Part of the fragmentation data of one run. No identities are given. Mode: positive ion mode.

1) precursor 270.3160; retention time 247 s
- 83.023 (8)
- 149.134 (7)
- 159.060 (8)
- 159.121 (14)
- 169.096 (11)
- 184.074 (9)
- 184.205 (9)
- 186.225 (14)
- 229.023 (7)
- 230.982 (10)
- 262.917 (5)
- 270.313 (100)

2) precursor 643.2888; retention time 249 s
- 188.092 (24)
- 243.872 (20)
- 255.915 (18)
- 260.854 (34)
- 283.019 (100)
- 329.097 (20)
- 338.285 (28)
- 372.294 (16)
- 385.272 (24)
- 403.939 (20)
- 458.829 (26)
- 460.344 (11)
- 461.067 (18)
- 475.005 (13)
- 480.526 (23)
- 502.886 (17)
- 520.695 (16)
- 540.802 (21)
- 541.064 (17)
- 543.447 (15)
- 556.282 (20)
- 556.305 (20)
- 558.021 (24)
- 561.047 (17)
- 582.917 (12)
- 590.213 (19)
- 594.977 (22)
- 599.134 (22)
- 605.342 (16)
- 606.222 (16)
- 608.089 (14)
- 622.297 (22)
- 623.322 (24)
- 640.044 (14)
- 640.370 (19)
- 641.290 (21)

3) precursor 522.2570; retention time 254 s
- 117.071 (5)
- 143.090 (6)
- 157.097 (6)
- 167.979 (14)
- 171.117 (8)
- 178.971 (5)
- 214.972 (5)
- 237.161 (4)
- 242.161 (6)
- 256.981 (5)
- 283.233 (8)
- 287.144 (5)
- 310.173 (5)
- 311.246 (16)
- 323.101 (5)
- 354.277 (11)
- 377.259 (6)
- 378.747 (5)
- 385.201 (6)
- 385.271 (35)
- 386.272 (5)
- 451.040 (5)
- 459.306 (6)
- 461.201 (21)
- 462.223 (5)
- 463.194 (11)
- 479.175 (7)
- 479.213 (8)
- 480.198 (6)
- 481.227 (100)
- 481.426 (5)
- 482.240 (7)
- 483.233 (4)
- 492.430 (7)
- 508.281 (9)
- 522.254 (28)

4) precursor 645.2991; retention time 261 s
- 132.982 (50)
- 154.943 (50)
- 234.942 (38)
- 262.163 (46)
- 283.018 (56)
- 339.281 (35)
- 342.891 (28)
- 379.237 (49)
- 389.261 (29)
- 392.798 (32)
- 434.214 (35)
- 450.211 (60)
- 465.240 (100)
- 467.180 (31)
- 484.659 (38)
- 523.085 (26)
- 528.793 (32)
- 536.017 (25)
- 542.812 (44)
- 551.100 (47)
- 581.039 (49)
- 588.322 (26)
- 607.404 (38)
- 643.193 (44)
- 643.294 (32)

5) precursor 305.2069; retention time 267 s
- 121.014 (12)
- 147.116 (9)
- 212.224 (8)
- 219.094 (7)
- 241.076 (9)
- 248.133 (11)
- 276.883 (7)
- 303.305 (8)
- 305.208 (100)

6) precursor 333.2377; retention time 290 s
- 223.114 (8)
- 225.221 (7)
- 240.262 (14)
- 245.106 (6)
- 308.217 (4)
- 331.289 (7)
- 331.338 (8)
- 333.236 (100)

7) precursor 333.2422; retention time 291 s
- 80.947 (11)
- 115.957 (11)
- 123.012 (9)
- 182.975 (7)
- 195.138 (15)
- 208.885 (10)
- 240.267 (20)
- 241.274 (10)
- 242.801 (7)
- 293.143 (7)
- 303.124 (7)
- 308.220 (6)
- 308.874 (11)
- 333.241 (100)

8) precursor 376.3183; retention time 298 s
- 158.960 (12)
- 239.130 (10)
- 249.912 (8)
- 289.215 (9)
- 321.243 (10)
- 334.250 (7)
- 357.303 (5)
- 376.321 (100)

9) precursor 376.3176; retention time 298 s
- 80.947 (11)
- 99.078 (8)
- 121.066 (5)
- 126.023 (4)
- 182.915 (8)
- 232.113 (6)
- 267.133 (5)
- 315.152 (7)
- 319.095 (6)
- 335.245 (5)
- 376.321 (100)

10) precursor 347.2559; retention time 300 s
- 135.066 (6)
- 137.927 (7)
- 177.114 (4)
- 210.906 (10)
- 219.210 (5)
- 299.262 (8)
- 302.025 (7)
- 309.150 (9)
- 309.260 (5)
- 329.162 (4)
- 345.203 (9)
- 345.236 (6)
- 347.254 (100)

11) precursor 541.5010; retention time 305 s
- 139.037 (7)
- 140.907 (11)
- 182.969 (9)
- 189.043 (6)
- 193.190 (8)
- 218.913 (8)
- 277.873 (11)
- 289.221 (12)
- 290.218 (5)
- 295.211 (5)
- 296.279 (7)
- 298.042 (7)
- 300.311 (6)
- 333.195 (5)
- 364.175 (5)
- 374.308 (6)
- 391.199 (5)
- 423.160 (8)
- 459.363 (6)
- 485.110 (4)
- 521.420 (7)
- 523.340 (8)
- 523.410 (5)
- 523.505 (6)
- 524.481 (6)
- 524.517 (4)
- 531.307 (4)
- 541.498 (100)

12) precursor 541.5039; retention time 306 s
- 82.945 (10)
- 177.068 (14)
- 191.069 (5)
- 200.950 (8)
- 208.882 (6)
- 223.891 (6)
- 237.224 (7)
- 245.964 (5)
- 264.269 (10)
- 295.263 (8)
- 301.963 (10)
- 311.292 (10)
- 313.279 (9)
- 316.160 (6)
- 356.896 (10)
- 367.245 (6)
- 374.313 (6)
- 407.223 (5)
- 439.331 (8)
- 446.400 (6)
- 479.247 (6)
- 485.137 (8)
- 505.285 (8)
- 520.408 (7)
- 523.485 (11)
- 539.320 (6)
- 539.776 (5)
- 541.500 (100)

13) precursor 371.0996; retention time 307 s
- 80.947 (54)
- 96.017 (78)
- 179.139 (72)
- 253.077 (52)
- 254.826 (70)
- 266.993 (54)
- 309.233 (63)
- 331.296 (50)
- 335.319 (46)
- 351.299 (65)
- 354.724 (50)
- 358.002 (57)
- 368.785 (50)
- 369.208 (100)
- 369.305 (85)
- 369.393 (72)

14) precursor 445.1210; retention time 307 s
- 80.953 (10)
- 198.963 (5)
- 291.235 (11)
- 299.256 (7)
- 299.866 (7)
- 306.893 (7)
- 323.191 (8)
- 334.314 (8)
- 343.236 (7)
- 378.116 (4)
- 405.236 (7)
- 407.366 (9)
- 429.301 (10)
- 443.265 (4)
- 443.337 (100)

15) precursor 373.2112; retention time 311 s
- 201.129 (11)
- 222.838 (18)
- 229.056 (15)
- 281.225 (26)
- 311.176 (12)
- 319.097 (11)
- 371.255 (23)
- 373.207 (100)

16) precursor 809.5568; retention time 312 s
- 146.980 (6)
- 162.995 (7)
- 184.072 (41)
- 211.037 (8)
- 219.064 (8)
- 244.839 (11)
- 256.820 (4)
- 260.808 (8)
- 264.231 (5)
- 304.975 (6)
- 321.249 (7)
- 353.271 (9)
- 360.158 (6)
- 361.408 (5)
- 406.217 (7)
- 415.165 (9)
- 437.189 (6)
- 478.285 (5)
- 479.084 (5)
- 480.998 (7)
- 483.120 (8)
- 485.121 (6)
- 501.294 (5)
- 523.292 (7)
- 532.179 (4)
- 553.101 (7)
- 557.879 (6)
- 588.542 (6)
- 606.550 (5)
- 677.228 (5)
- 725.729 (6)
- 766.971 (6)
- 789.294 (7)
- 806.613 (5)
- 809.557 (100)

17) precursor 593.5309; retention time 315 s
- 111.114 (7)
- 149.130 (4)
- 158.965 (6)
- 163.144 (9)
- 194.982 (6)
- 239.920 (4)
- 263.242 (6)
- 277.247 (5)
- 303.125 (4)
- 303.169 (7)
- 306.201 (6)
- 307.125 (6)
- 323.269 (7)
- 324.248 (5)
- 325.163 (5)
- 331.296 (6)
- 337.176 (5)
- 341.249 (10)
- 345.236 (9)
- 367.169 (5)
- 373.256 (8)
- 388.322 (4)
- 419.232 (6)
- 522.826 (5)
- 533.057 (4)
- 534.205 (5)
- 556.075 (4)
- 560.096 (4)
- 572.080 (4)
- 575.525 (38)
- 576.529 (26)
- 577.530 (6)
- 590.431 (22)
- 590.551 (4)
- 591.428 (4)
- 593.534 (100)

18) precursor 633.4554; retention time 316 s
- 90.975 (5)
- 134.098 (6)
- 216.925 (5)
- 223.030 (8)
- 299.138 (3)
- 304.258 (6)
- 317.174 (4)
- 326.206 (4)
- 353.274 (5)
- 365.150 (4)
- 374.312 (4)
- 383.157 (7)
- 447.207 (3)
- 462.132 (6)
- 543.430 (4)
- 545.086 (6)
- 574.453 (5)
- 576.396 (3)
- 578.096 (4)
- 585.422 (4)
- 593.357 (4)
- 594.336 (5)
- 596.363 (4)
- 601.224 (6)
- 612.253 (5)
- 613.417 (4)
- 617.245 (3)
- 631.397 (8)
- 631.454 (9)
- 633.461 (100)

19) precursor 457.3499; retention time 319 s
- 105.071 (1)
- 192.998 (2)
- 247.201 (2)
- 253.222 (2)
- 253.874 (1)
- 255.114 (2)
- 277.260 (2)
- 281.201 (3)
- 284.913 (3)
- 299.834 (2)
- 319.190 (2)
- 323.201 (2)
- 333.085 (2)
- 337.307 (1)
- 360.775 (2)
- 382.163 (2)
- 385.350 (2)
- 391.369 (2)
- 399.186 (1)
- 408.311 (1)
- 454.687 (1)
- 455.334 (4)
- 457.349 (100)

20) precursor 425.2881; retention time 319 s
- 89.061 (7)
- 107.085 (10)
- 122.029 (8)
- 132.983 (11)
- 138.898 (6)
- 184.884 (8)
- 198.863 (10)
- 235.102 (6)
- 249.223 (11)
- 254.075 (9)
- 278.253 (5)
- 279.165 (6)
- 281.996 (10)
- 293.169 (5)
- 296.815 (7)
- 309.143 (10)
- 319.971 (8)
- 321.753 (5)
- 323.219 (7)
- 326.833 (10)
- 345.128 (9)
- 355.273 (6)
- 365.172 (5)
- 387.323 (6)
- 388.335 (5)
- 388.874 (14)
- 391.350 (10)
- 405.336 (9)
- 419.832 (7)
- 423.301 (7)
- 425.286 (100)

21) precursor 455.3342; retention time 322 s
- 82.943 (8)
- 210.115 (15)
- 216.920 (6)
- 262.238 (11)
- 272.322 (8)
- 336.308 (15)
- 367.668 (12)
- 375.837 (9)
- 382.335 (6)
- 396.807 (10)
- 411.198 (9)
- 427.292 (6)
- 453.150 (9)
- 453.268 (9)
- 453.364 (6)
- 455.331 (100)

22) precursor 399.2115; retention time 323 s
- 185.163 (8)
- 242.831 (5)
- 243.078 (13)
- 255.168 (10)
- 261.245 (8)
- 262.086 (8)
- 263.235 (9)
- 263.864 (7)
- 269.881 (10)
- 327.282 (5)
- 338.985 (14)
- 367.224 (7)
- 372.745 (9)
- 382.295 (10)
- 388.229 (8)
- 397.228 (9)
- 397.282 (13)
- 397.326 (11)
- 399.210 (100)

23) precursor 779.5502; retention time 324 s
- 87.048 (8)
- 156.066 (7)
- 162.012 (4)
- 165.051 (8)
- 184.074 (15)
- 199.168 (7)
- 294.914 (7)
- 306.768 (7)
- 321.153 (3)
- 365.137 (6)
- 375.766 (5)
- 405.333 (7)
- 467.141 (7)
- 491.380 (4)
- 497.360 (5)
- 498.753 (3)
- 506.798 (7)
- 513.350 (6)
- 535.345 (4)
- 547.310 (3)
- 577.330 (4)
- 592.764 (4)
- 605.382 (9)
- 606.383 (6)
- 607.250 (5)
- 624.332 (6)
- 657.467 (5)
- 658.281 (4)
- 662.509 (4)
- 663.335 (6)
- 664.346 (12)
- 717.901 (4)
- 727.645 (6)
- 747.113 (5)
- 777.512 (5)
- 779.547 (100)

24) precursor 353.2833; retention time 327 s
- 93.040 (3)
- 95.018 (6)
- 97.100 (4)
- 99.064 (7)
- 107.085 (7)
- 111.117 (16)
- 113.077 (10)
- 115.056 (7)
- 123.119 (6)
- 130.070 (7)
- 141.119 (6)
- 149.098 (7)
- 177.008 (8)
- 183.020 (4)
- 208.097 (5)
- 229.087 (6)
- 233.115 (4)
- 237.109 (5)
- 293.936 (5)
- 295.280 (13)
- 296.294 (6)
- 306.147 (6)
- 307.232 (7)
- 313.295 (36)
- 319.292 (4)
- 329.276 (6)
- 331.305 (100)
- 332.309 (31)
- 333.308 (4)
- 335.303 (4)
- 339.033 (4)
- 349.308 (4)
- 351.160 (4)
- 351.308 (6)
- 351.334 (5)

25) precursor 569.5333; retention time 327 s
- 80.946 (1)
- 139.150 (2)
- 141.105 (1)
- 155.121 (1)
- 158.997 (1)
- 191.140 (2)
- 259.879 (1)
- 281.296 (3)
- 282.276 (5)
- 283.272 (1)
- 299.235 (2)
- 299.306 (2)
- 308.161 (2)
- 310.320 (4)
- 317.246 (6)
- 327.349 (2)
- 328.341 (3)
- 331.306 (1)
- 332.304 (2)
- 371.290 (2)
- 403.085 (1)
- 413.224 (2)
- 474.682 (1)
- 509.381 (2)
- 524.434 (2)
- 532.350 (1)
- 535.330 (3)
- 551.524 (4)
- 551.746 (2)
- 552.521 (3)
- 553.537 (2)
- 566.567 (6)
- 566.634 (1)
- 567.247 (3)
- 567.576 (3)
- 569.532 (100)

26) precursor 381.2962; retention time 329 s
- 80.047 (4)
- 126.986 (4)
- 140.983 (4)
- 142.117 (5)
- 149.136 (5)
- 157.034 (4)
- 167.035 (9)
- 170.966 (5)
- 182.973 (4)
- 184.169 (4)
- 187.006 (7)
- 189.006 (6)
- 195.116 (3)
- 203.024 (7)
- 225.035 (4)
- 228.097 (4)
- 237.219 (5)
- 239.016 (4)
- 259.085 (4)
- 283.126 (5)
- 285.130 (4)
- 321.225 (6)
- 321.316 (12)
- 322.302 (8)
- 334.822 (4)
- 336.183 (7)
- 337.171 (8)
- 338.163 (4)
- 338.342 (23)
- 339.183 (14)
- 340.154 (3)
- 341.181 (9)
- 357.193 (6)
- 358.195 (14)
- 359.188 (5)
- 381.301 (100)

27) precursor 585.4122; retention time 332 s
- 82.943 (22)
- 114.063 (37)
- 145.102 (30)
- 205.053 (29)
- 238.850 (26)
- 262.037 (35)
- 270.082 (38)
- 279.229 (27)
- 287.150 (21)
- 290.246 (32)
- 299.133 (22)
- 305.170 (37)
- 313.290 (32)
- 316.782 (31)
- 361.233 (86)
- 361.266 (35)
- 362.238 (18)
- 362.759 (17)
- 381.299 (24)
- 447.341 (25)
- 448.368 (23)
- 455.224 (18)
- 471.420 (30)
- 529.462 (23)
- 536.304 (27)
- 539.664 (23)
- 545.999 (28)
- 546.356 (21)
- 553.415 (30)
- 561.284 (23)
- 564.464 (18)
- 582.811 (62)
- 583.200 (29)
- 583.254 (53)
- 583.315 (17)
- 585.420 (100)

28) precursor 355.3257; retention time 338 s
- 78.004 (8)
- 78.016 (7)
- 83.049 (7)
- 85.064 (7)
- 85.100 (7)
- 95.014 (7)
- 95.082 (12)
- 101.041 (9)
- 113.076 (13)
- 117.072 (21)
- 125.058 (8)
- 130.072 (7)
- 145.104 (5)
- 148.078 (6)
- 155.128 (5)
- 170.066 (6)
- 170.094 (9)
- 221.224 (7)
- 237.111 (5)
- 267.249 (5)
- 275.233 (6)
- 289.262 (14)
- 295.275 (34)
- 303.268 (5)
- 306.955 (5)
- 313.284 (15)
- 313.313 (8)
- 331.304 (100)
- 332.302 (27)
- 333.313 (6)
- 333.848 (9)
- 336.319 (7)
- 339.311 (5)
- 349.309 (13)
- 353.191 (6)
- 355.323 (23)

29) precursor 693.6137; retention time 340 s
- 80.946 (5)
- 125.132 (9)
- 140.066 (5)
- 209.075 (5)
- 244.171 (4)
- 249.873 (6)
- 251.117 (8)
- 267.276 (5)
- 312.102 (7)
- 317.210 (6)
- 331.286 (7)
- 358.170 (6)
- 364.253 (5)
- 380.105 (5)
- 380.258 (8)
- 385.174 (7)
- 415.286 (5)
- 437.185 (4)
- 438.324 (4)
- 525.394 (4)
- 525.889 (6)
- 526.071 (5)
- 526.406 (6)
- 543.250 (4)
- 557.639 (4)
- 571.349 (5)
- 618.829 (4)
- 619.341 (4)
- 633.419 (4)
- 655.440 (4)
- 658.474 (4)
- 659.407 (10)
- 675.600 (12)
- 690.493 (10)
- 691.510 (4)
- 693.612 (100)

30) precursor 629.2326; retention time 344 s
- 141.129 (28)
- 181.081 (30)
- 203.018 (23)
- 223.064 (82)
- 224.059 (28)
- 225.043 (25)
- 272.235 (20)
- 281.057 (32)
- 299.059 (20)
- 299.128 (43)
- 331.104 (66)
- 336.165 (25)
- 343.300 (20)
- 344.020 (32)
- 353.264 (24)
- 355.064 (62)
- 356.071 (100)
- 357.060 (25)
- 359.024 (35)
- 364.173 (29)
- 367.169 (26)
- 371.098 (65)
- 373.085 (28)
- 393.289 (24)
- 430.093 (22)
- 445.125 (29)
- 448.123 (24)
- 479.722 (20)
- 494.208 (25)
- 496.286 (25)
- 562.482 (20)
- 579.119 (20)
- 587.495 (33)
- 615.011 (34)
- 627.433 (26)
- 629.233 (31)

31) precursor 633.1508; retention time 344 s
- 168.060 (1)
- 184.883 (1)
- 209.030 (1)
- 210.026 (1)
- 223.071 (2)
- 224.064 (3)
- 279.233 (1)
- 281.051 (1)
- 285.017 (1)
- 299.071 (1)
- 301.067 (1)
- 344.088 (1)
- 355.077 (1)
- 357.067 (4)
- 358.083 (1)
- 359.059 (1)
- 362.013 (1)
- 371.097 (3)
- 373.100 (6)
- 374.071 (2)
- 412.816 (1)
- 431.102 (1)
- 443.229 (1)
- 445.126 (1)
- 446.122 (1)
- 447.128 (1)
- 448.118 (2)
- 488.666 (1)
- 569.918 (1)
- 598.806 (1)
- 601.450 (1)
- 604.666 (1)
- 611.305 (1)
- 630.257 (2)
- 631.563 (1)
- 633.150 (100)

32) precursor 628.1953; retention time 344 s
- 149.042 (6)
- 151.041 (5)
- 163.071 (5)
- 167.054 (5)
- 192.946 (6)
- 207.032 (19)
- 223.063 (61)
- 224.067 (15)
- 225.042 (20)
- 267.001 (9)
- 268.011 (7)
- 281.050 (19)
- 282.054 (11)
- 285.009 (19)
- 287.005 (5)
- 297.083 (8)
- 299.058 (37)
- 300.056 (10)
- 303.016 (10)
- 331.102 (15)
- 341.016 (7)
- 343.104 (7)
- 355.067 (100)
- 356.070 (34)
- 357.066 (27)
- 359.032 (18)
- 371.100 (73)
- 372.096 (29)
- 373.097 (44)
- 374.101 (7)
- 391.195 (7)
- 394.206 (5)
- 429.086 (17)
- 445.123 (34)
- 447.124 (23)
- 625.328 (7)

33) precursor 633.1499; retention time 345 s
- 223.069 (2)
- 225.059 (2)
- 226.063 (1)
- 227.044 (1)
- 240.092 (1)
- 268.020 (1)
- 281.051 (1)
- 287.008 (1)
- 297.079 (2)
- 299.057 (1)
- 301.083 (1)
- 307.189 (1)
- 308.141 (1)
- 310.139 (1)
- 333.819 (1)
- 353.175 (1)
- 355.069 (3)
- 357.072 (2)
- 358.064 (1)
- 359.195 (1)
- 361.025 (2)
- 370.781 (1)
- 371.103 (6)
- 372.102 (2)
- 373.101 (5)
- 374.094 (2)
- 375.073 (1)
- 446.125 (1)
- 447.122 (2)
- 448.124 (1)
- 454.973 (1)
- 468.775 (1)
- 542.680 (1)
- 593.278 (1)
- 631.220 (1)
- 633.151 (100)

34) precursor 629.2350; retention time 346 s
- 80.948 (2)
- 115.090 (2)
- 194.087 (3)
- 210.996 (2)
- 223.063 (5)
- 225.062 (3)
- 227.038 (3)
- 268.001 (4)
- 273.121 (2)
- 299.054 (4)
- 331.102 (100)
- 332.107 (39)
- 338.389 (2)
- 341.024 (2)
- 343.103 (47)
- 344.106 (2)
- 344.947 (2)
- 345.108 (3)
- 355.069 (9)
- 356.061 (4)
- 360.029 (5)
- 361.036 (2)
- 371.122 (2)
- 372.095 (3)
- 372.118 (3)
- 374.043 (2)
- 430.088 (3)
- 446.132 (3)
- 519.910 (4)
- 613.467 (2)
- 620.773 (2)
- 626.404 (2)
- 627.203 (3)
- 627.293 (3)
- 627.583 (3)
- 629.231 (40)

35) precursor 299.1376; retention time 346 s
- 182.083 (4)
- 183.089 (4)
- 191.106 (5)
- 196.107 (5)
- 197.073 (7)
- 207.174 (4)
- 211.120 (15)
- 212.130 (3)
- 225.099 (9)
- 226.103 (4)
- 240.119 (4)
- 248.091 (5)
- 255.111 (11)
- 255.148 (4)
- 266.104 (3)
- 267.996 (3)
- 271.145 (5)
- 272.146 (9)
- 282.048 (6)
- 297.122 (6)
- 297.238 (4)
- 299.137 (100)

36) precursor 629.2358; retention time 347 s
- 180.030 (2)
- 182.123 (2)
- 205.008 (2)
- 212.098 (2)
- 217.071 (2)
- 233.160 (2)
- 253.138 (2)
- 281.052 (2)
- 281.133 (2)
- 299.141 (9)
- 309.115 (2)
- 315.106 (2)
- 327.684 (2)
- 330.282 (2)
- 331.104 (100)
- 332.106 (21)
- 333.103 (2)
- 338.159 (2)
- 343.104 (34)
- 343.210 (2)
- 344.105 (14)
- 355.067 (5)
- 356.073 (5)
- 359.031 (4)
- 371.100 (5)
- 372.194 (2)
- 448.166 (3)
- 463.005 (2)
- 553.510 (2)
- 573.301 (2)
- 583.273 (2)
- 585.534 (2)
- 620.409 (2)
- 626.197 (2)
- 627.323 (2)
- 629.231 (41)

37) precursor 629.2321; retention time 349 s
- 179.101 (3)
- 213.041 (3)
- 223.055 (4)
- 225.037 (5)
- 274.890 (3)
- 278.132 (3)
- 284.118 (5)
- 303.829 (3)
- 323.923 (3)
- 327.925 (3)
- 331.062 (3)
- 331.102 (100)
- 332.104 (21)
- 333.112 (10)
- 341.018 (4)
- 343.102 (42)
- 344.105 (16)
- 345.100 (4)
- 355.076 (7)
- 369.156 (5)
- 371.093 (6)
- 372.106 (5)
- 391.300 (3)
- 409.208 (5)
- 437.240 (3)
- 445.153 (3)
- 478.767 (3)
- 558.178 (4)
- 566.657 (3)
- 577.438 (4)
- 626.543 (4)
- 626.636 (7)
- 627.336 (4)
- 627.396 (3)
- 627.450 (5)
- 629.231 (51)

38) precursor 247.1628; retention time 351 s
- 80.949 (3)
- 83.061 (6)
- 124.086 (100)
- 125.089 (22)
- 163.094 (4)
- 189.111 (4)
- 206.138 (11)
- 212.138 (7)
- 247.162 (4)

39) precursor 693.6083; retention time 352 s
- 80.951 (9)
- 123.117 (8)
- 141.006 (10)
- 147.117 (9)
- 148.050 (10)
- 162.911 (10)
- 187.040 (8)
- 191.908 (7)
- 285.804 (11)
- 311.287 (9)
- 327.227 (8)
- 353.272 (7)
- 355.855 (6)
- 359.740 (8)
- 389.003 (9)
- 413.902 (6)
- 429.295 (6)
- 450.927 (9)
- 502.134 (10)
- 525.494 (8)
- 529.369 (9)
- 574.914 (6)
- 591.517 (8)
- 630.880 (7)
- 632.765 (7)
- 645.419 (8)
- 647.625 (6)
- 650.817 (8)
- 659.386 (6)
- 661.435 (8)
- 675.602 (16)
- 677.591 (8)
- 678.560 (7)
- 684.281 (12)
- 690.403 (7)
- 693.618 (100)

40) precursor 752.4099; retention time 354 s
- 134.157 (9)
- 184.892 (5)
- 218.920 (6)
- 278.802 (5)
- 322.245 (4)
- 327.860 (5)
- 328.725 (5)
- 363.767 (4)
- 402.997 (5)
- 406.743 (7)
- 413.234 (6)
- 413.267 (7)
- 419.229 (4)
- 428.727 (4)
- 438.192 (4)
- 521.215 (4)
- 569.446 (6)
- 598.764 (5)
- 602.525 (5)
- 607.367 (5)
- 643.978 (4)
- 656.241 (9)
- 667.144 (8)
- 689.968 (4)
- 694.350 (7)
- 698.323 (4)
- 706.656 (4)
- 709.380 (100)
- 710.386 (27)
- 711.384 (44)
- 712.376 (17)
- 715.670 (7)
- 734.136 (4)
- 734.368 (5)
- 748.626 (6)
- 749.544 (7)

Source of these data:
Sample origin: Homo sapiens
Mass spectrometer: maXis
Project: DrugMetabolism
Keywords: fecal, urine, skin, healthy subjects, drug metabolism
